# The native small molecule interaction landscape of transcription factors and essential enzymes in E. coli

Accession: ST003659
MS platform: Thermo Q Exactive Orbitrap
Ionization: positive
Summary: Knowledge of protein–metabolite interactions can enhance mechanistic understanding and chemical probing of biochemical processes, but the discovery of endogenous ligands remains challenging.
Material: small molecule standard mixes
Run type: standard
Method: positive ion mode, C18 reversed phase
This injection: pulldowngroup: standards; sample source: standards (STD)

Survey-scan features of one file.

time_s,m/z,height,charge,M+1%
193,243.031,1.6e4,-,-
193,221.118,1.5e4,-,-
193,227.975,1.2e4,-,-
193,326.893,1.2e4,-,-
193,357.209,1.2e4,-,-
193,309.132,1.0e4,-,-
194,275.058,8.0e4,-,-
194,211.094,7.0e4,-,-
194,263.107,2.3e4,-,-
194,218.212,2.1e4,-,-
194,157.123,1.5e4,-,-
194,285.133,1.4e4,-,-
194,324.892,1.1e4,-,-
195,245.047,4.2e4,-,-
195,447.093,1.4e4,-,-
195,192.175,1.3e4,-,-
195,243.232,1.1e4,-,-
197,213.113,6.6e4,-,-
197,195.102,4.2e4,-,-
197,299.058,3.7e4,-,-
197,172.133,1.9e4,-,-
197,285.043,1.9e4,-,-
197,151.112,1.6e4,-,-
197,215.128,1.4e4,-,-
197,253.217,1.2e4,-,-
197,255.970,1.2e4,-,-
197,191.881,1.0e4,-,-
197,178.034,9.3e3,-,-
198,330.128,2.3e5,1,16
198,281.887,2.2e4,-,-
198,260.165,2.1e4,-,-
198,191.107,1.7e4,-,-
198,164.043,1.6e4,-,-
198,207.066,1.5e4,-,-
198,159.084,1.3e4,-,-
198,223.097,1.2e4,-,-
198,255.196,1.0e4,-,-
198,274.934,9.6e3,-,-
199,325.172,1.5e5,1,19
199,252.102,1.4e5,1,23
